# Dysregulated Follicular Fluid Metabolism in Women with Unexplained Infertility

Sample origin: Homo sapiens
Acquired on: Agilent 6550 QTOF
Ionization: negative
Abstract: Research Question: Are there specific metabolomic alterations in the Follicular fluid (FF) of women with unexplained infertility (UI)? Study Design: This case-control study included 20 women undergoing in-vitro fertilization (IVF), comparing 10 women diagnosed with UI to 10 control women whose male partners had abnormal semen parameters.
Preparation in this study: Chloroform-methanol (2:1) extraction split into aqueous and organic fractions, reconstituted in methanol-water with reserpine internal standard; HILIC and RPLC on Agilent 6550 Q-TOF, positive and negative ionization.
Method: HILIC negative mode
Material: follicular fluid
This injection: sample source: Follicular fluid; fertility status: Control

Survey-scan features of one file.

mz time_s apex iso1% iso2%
178.977 26 1.3e3 - -
164.926 38 1.0e4 - -
166.923 38 3.2e3 - -
148.948 38 2.7e3 - -
150.946 38 1.4e3 - -
174.955 41 4.6e4 2 -
158.977 41 1.8e4 18 18
102.955 41 1.2e4 - -
130.966 41 4.6e3 - -
170.943 41 2.7e3 - -
228.963 41 2.4e3 - -
146.960 41 2.0e3 - -
242.942 45 1.6e4 - -
294.952 45 1.1e4 - -
923.818 45 5.5e3 - -
855.831 45 5.0e3 - -
889.823 45 4.9e3 - -
719.856 45 4.5e3 - -
787.842 45 4.1e3 - -
821.835 45 3.3e3 - -
753.849 45 3.3e3 - -
161.947 45 2.5e3 - -
687.867 45 2.2e3 - -
965.800 45 2.1e3 64 -
958.311 45 1.8e3 - -
924.321 45 1.7e3 - -
890.326 45 1.5e3 - -
656.885 50 1.3e5 10 -
724.872 50 1.0e5 11 3
145.097 50 7.2e3 - -
173.103 50 6.8e3 - -
925.823 50 6.2e3 - -
154.060 50 6.2e3 - -
959.814 50 6.0e3 - -
857.836 50 5.6e3 - -
789.849 50 4.3e3 - -
721.859 50 3.2e3 - -
131.082 50 2.8e3 - -
994.311 50 2.5e3 - -
960.315 50 2.4e3 - -
602.913 50 2.3e3 - -
933.811 50 2.3e3 - -
926.326 50 2.1e3 - -
534.925 50 2.0e3 - -
931.812 50 1.9e3 - -
790.350 50 1.4e3 - -
316.948 54 4.4e5 5 2
248.960 54 4.0e5 4 1
384.935 54 3.3e5 5 2
112.985 54 3.1e5 2 1
452.923 54 2.9e5 7 2
588.898 54 2.4e5 9 3
520.910 54 2.4e5 7 3
792.859 54 9.2e4 11 3
180.972 54 9.2e4 3 -
860.846 54 7.7e4 13 -
928.834 54 6.8e4 16 -
996.821 54 6.0e4 16 -
894.839 54 3.6e4 14 -
962.826 54 3.3e4 - -
826.852 54 3.2e4 13 -
758.864 54 2.4e4 - -
604.870 54 1.8e4 - -
536.882 54 1.5e4 - -
690.876 54 1.4e4 - -
672.857 54 1.3e4 12 -
970.813 54 1.2e4 - -
963.327 54 1.2e4 - -
936.820 54 1.2e4 - -
929.333 54 1.2e4 91 -
902.826 54 1.2e4 - -
895.341 54 1.2e4 - -
468.895 54 1.1e4 - -
740.844 54 1.1e4 - -
997.323 54 1.0e4 96 -
808.831 54 1.0e4 - -
861.347 54 9.9e3 101 -
834.839 54 9.5e3 23 -
827.352 54 9.2e3 - -
876.818 54 8.6e3 16 15
400.907 54 8.1e3 - -
800.843 54 8.0e3 - -
793.359 54 7.9e3 126 -
944.806 54 7.6e3 - -
766.851 54 6.8e3 - -
332.920 54 6.0e3 - -
759.365 54 5.7e3 - -
732.854 54 5.4e3 - -
971.316 54 5.0e3 - -
725.371 54 4.9e3 - -
903.327 54 3.5e3 - -
978.798 54 2.9e3 - -
264.933 54 2.5e3 - -
606.868 54 2.2e3 - -
330.963 54 2.1e3 - -
538.883 54 1.9e3 - -
398.948 54 1.5e3 - -
742.844 54 1.4e3 - -
952.169 54 1.4e3 - -
441.053 60 2.0e5 - -
509.041 60 1.6e5 - -
373.066 60 1.5e5 11 -
645.015 60 1.3e5 15 6
577.028 60 1.3e5 12 6
713.003 60 1.3e5 15 -
780.991 60 1.1e5 15 -
848.977 60 6.5e4 18 -
916.965 60 4.2e4 - -
905.096 60 3.7e4 - -
837.108 60 3.4e4 - -
443.051 60 9.8e3 - -
511.039 60 9.3e3 - -
907.094 60 5.4e3 - -
525.013 60 5.3e3 - -
975.080 60 4.7e3 - -
770.963 60 4.2e3 - -
702.975 60 4.2e3 - -
634.987 60 4.1e3 - -
457.025 60 4.1e3 - -
321.047 60 3.6e3 - -
566.999 60 3.6e3 - -
704.968 60 1.8e3 - -
638.998 60 1.6e3 - -
571.010 60 1.5e3 - -
305.079 64 6.4e5 10 5
497.172 64 6.0e5 18 9
633.146 64 1.2e5 - -
565.159 64 1.1e5 19 10
701.134 64 7.6e4 22 12
825.239 64 6.1e4 - -
757.252 64 5.0e4 - -
769.121 64 4.3e4 - -
961.214 64 3.1e4 - -
475.188 64 2.3e4 - -
635.144 64 1.3e4 - -
771.120 64 5.5e3 - -
499.011 64 5.3e3 - -
759.092 64 3.6e3 33 -
827.082 64 3.2e3 - -
237.091 68 5.0e6 9 4
417.154 68 1.1e5 - -
145.061 68 8.2e4 7 -
405.141 68 3.2e4 - -
179.055 68 1.8e4 - -
164.071 68 1.6e4 - -
644.167 68 1.4e4 - -
213.048 68 1.2e4 - -
127.050 68 1.1e4 - -
113.023 68 1.1e4 - -
130.086 68 1.0e4 - -
118.050 68 8.9e3 - -
180.064 68 7.1e3 - -
116.070 68 6.8e3 - -
623.115 68 5.5e3 - -
119.034 68 5.5e3 - -
555.129 68 5.0e3 - -
243.060 68 4.9e3 - -
131.044 68 4.2e3 - -
557.125 68 2.4e3 - -
186.037 68 2.2e3 - -
106.980 68 2.1e3 - -
207.078 68 2.0e3 - -
435.034 68 1.5e3 - -
124.007 72 6.2e5 3 4
384.088 72 1.1e5 12 8
215.032 72 4.1e4 - -
295.049 72 4.0e4 10 37
191.994 72 2.9e4 - -
217.029 72 1.3e4 - -
520.061 72 1.2e4 - -
452.074 72 1.1e4 - -
362.105 72 9.6e3 - -
531.084 72 8.3e3 - -
327.968 72 7.9e3 - -
286.059 72 7.3e3 - -
225.061 72 5.7e3 - -
395.955 72 5.6e3 - -
431.023 72 5.2e3 - -
363.036 72 5.1e3 - -
259.980 72 4.4e3 - -
463.943 72 2.9e3 - -
273.001 72 2.6e3 - -
433.020 72 2.5e3 - -
142.997 72 2.2e3 - -
501.008 72 2.0e3 - -
181.965 78 1.4e4 - -
102.956 78 1.1e4 - -
183.962 78 5.0e3 - -
238.930 78 4.7e3 - -
104.953 78 4.0e3 - -
317.939 78 2.9e3 - -
453.914 78 1.7e3 - -
134.864 82 2.7e4 - -
132.867 82 2.5e4 - -
136.862 82 9.8e3 - -
174.955 82 9.8e3 - -
306.917 82 5.8e3 - -
353.006 82 2.9e3 - -
246.960 86 1.9e4 - -
256.989 86 1.3e4 - -
324.976 86 7.9e3 - -
314.948 86 6.4e3 - -
189.002 86 5.4e3 - -
304.917 86 3.8e3 - -
312.881 86 3.2e3 - -
314.880 86 2.5e3 - -
318.958 86 2.4e3 - -
485.056 86 2.3e3 - -
178.976 86 1.9e3 - -
507.041 86 1.5e3 - -
372.907 86 1.4e3 - -
292.966 86 1.2e3 - -
224.978 91 2.8e4 8 36
400.993 91 2.6e4 - -
314.016 91 2.1e4 10 -
427.100 91 1.9e4 17 -
170.832 91 1.8e4 - -
379.011 91 1.6e4 - -
172.829 91 1.4e4 - -
168.835 91 1.3e4 - -
405.118 91 1.2e4 21 -
235.007 91 9.2e3 - -
303.919 91 6.3e3 - -
436.968 91 5.6e3 - -
504.026 91 4.4e3 - -
305.916 91 4.0e3 - -
425.016 91 2.7e3 - -
165.003 91 1.6e3 - -
123.006 91 1.4e3 - -
852.965 91 1.3e3 - -
167.020 96 2.9e6 6 1
357.031 96 5.7e5 12 2
335.049 96 5.1e5 12 -
737.050 96 4.5e4 - -
476.069 96 1.7e4 - -
414.988 96 1.7e4 - -
548.041 96 1.1e4 - -
454.086 96 7.3e3 - -
416.984 96 5.9e3 - -
795.007 96 4.2e3 - -
335.928 96 3.6e3 - -
286.978 96 3.4e3 - -
666.078 96 3.0e3 - -
183.015 96 2.6e3 - -
337.924 96 2.6e3 - -
299.950 96 2.3e3 - -
807.116 96 2.2e3 - -
265.849 96 1.9e3 - -
142.064 96 1.9e3 - -
292.893 96 1.7e3 - -
317.830 96 1.4e3 - -
432.946 96 1.2e3 - -
219.844 101 3.6e4 - -
255.821 101 2.4e4 6 100
221.841 101 2.2e4 9 20
259.815 101 7.1e3 - -
174.827 101 6.4e3 - -
184.875 101 4.5e3 - -
371.904 101 3.9e3 - -
373.902 101 3.8e3 - -
167.835 101 2.8e3 - -
263.852 101 2.5e3 - -
169.832 101 2.3e3 - -
171.831 101 2.2e3 - -
220.844 101 2.2e3 - -
284.934 101 1.9e3 - -
276.921 101 1.8e3 - -
159.858 101 1.6e3 - -
208.913 101 1.4e3 - -
315.833 101 1.4e3 - -
253.825 101 1.3e3 - -
261.812 101 1.3e3 - -
286.059 106 9.0e4 10 -
166.017 106 5.3e4 - -
344.016 106 2.5e4 - -
477.074 106 1.0e4 - -
354.045 106 5.5e3 - -
227.981 106 4.9e3 - -
546.138 106 3.6e3 - -
380.015 106 3.1e3 - -
403.972 106 2.9e3 - -
218.102 110 1.9e4 - -
156.924 118 2.1e3 - -
222.968 118 1.6e3 - -
234.867 118 1.3e3 - -
270.796 118 1.3e3 - -
227.904 120 1.5e4 10 56
103.039 120 1.0e4 - -
160.996 120 7.2e3 - -
171.025 120 6.4e3 - -
215.070 120 4.1e3 - -
162.994 120 3.1e3 - -
141.868 120 1.9e3 - -
232.995 120 1.8e3 - -
287.914 120 1.2e3 - -
268.799 123 2.0e3 - -
154.899 128 4.7e3 - -
164.926 129 4.5e3 - -
143.886 129 1.2e3 - -
366.056 130 1.2e3 - -
308.096 133 3.2e3 - -
125.872 135 2.3e3 - -
215.028 135 1.3e3 - -
251.068 136 3.7e3 - -
161.847 136 2.1e3 - -
166.922 137 1.7e3 - -
177.843 138 1.5e3 - -
127.869 138 1.5e3 - -
205.838 140 4.4e3 8 89
175.041 140 2.4e3 - -
270.799 141 1.2e3 - -
357.042 142 1.3e3 - -
215.031 142 1.3e3 - -
186.870 142 1.2e3 - -
154.926 144 5.2e3 - -
179.840 144 1.6e3 - -
156.895 147 3.0e3 - -
163.843 148 2.1e3 - -
228.851 148 1.3e3 - -
146.865 153 4.3e3 - -
144.868 156 4.7e3 - -
209.833 156 1.4e3 - -
141.065 159 2.5e3 - -
243.012 159 2.1e3 - -
148.862 159 1.8e3 - -
265.847 159 1.2e3 - -
185.055 160 9.6e3 11 -
141.889 163 1.4e3 - -
116.927 170 1.3e3 - -
132.995 171 1.3e3 - -
553.137 172 1.4e3 - -
175.023 183 1.9e4 - -
343.993 184 1.8e3 25 -
115.001 186 1.8e3 - -
439.094 189 2.2e4 19 13
132.029 189 1.8e4 - -
461.076 189 8.2e3 18 -
483.057 189 2.7e3 - -
189.985 189 2.2e3 - -
211.969 189 2.1e3 - -
207.929 189 1.2e3 - -
238.092 191 1.5e3 - -
520.984 196 3.1e3 - -
567.016 196 2.4e3 22 22
425.080 197 5.2e5 15 9
447.061 197 1.2e5 15 10
469.042 197 2.8e4 17 10
304.059 197 1.2e4 17 -
873.148 197 6.3e3 34 30
272.087 197 5.2e3 - -
526.995 197 4.4e3 20 47
851.166 197 4.2e3 37 30
259.815 197 4.2e3 8 15
895.126 197 3.6e3 31 -
545.036 197 2.9e3 18 -
917.106 197 1.8e3 36 26
429.073 197 1.8e3 - -
477.988 197 1.5e3 - -
485.016 197 1.5e3 - -
889.116 197 1.5e3 - -
531.011 197 1.4e3 - -
544.956 197 1.4e3 - -
407.068 197 1.4e3 - -
328.057 197 1.4e3 - -
582.978 197 1.2e3 - -
220.842 197 1.2e3 - -
463.026 201 1.0e4 17 12
306.071 201 4.6e3 16 -
522.974 201 3.4e3 23 53
478.996 201 2.2e3 - -
523.055 201 2.1e3 27 -
513.967 201 2.0e3 - -
514.973 201 1.5e3 - -
528.985 201 1.4e3 - -
486.997 201 1.3e3 32 64
911.095 201 1.3e3 43 41
373.900 201 1.2e3 - -
505.015 201 1.2e3 - -
515.965 201 1.2e3 - -
254.076 203 1.3e3 - -
587.131 204 1.0e4 23 9
145.013 204 2.7e3 11 -
609.112 204 2.4e3 31 23
128.034 204 1.9e3 - -
201.800 217 1.6e4 4 -
200.804 217 2.2e3 - -
178.973 217 1.5e3 - -
161.848 220 1.3e3 - -
457.051 220 1.2e3 - -
175.041 224 2.7e3 - -
118.029 224 1.2e3 - -
145.929 226 1.2e3 - -
198.806 236 3.8e3 - -
195.810 237 1.4e5 - -
306.075 237 1.3e3 - -
223.839 239 1.2e3 - -
157.861 244 4.1e3 - -
122.892 244 3.6e3 - -
159.858 244 2.9e3 - -
213.887 245 2.5e3 - -
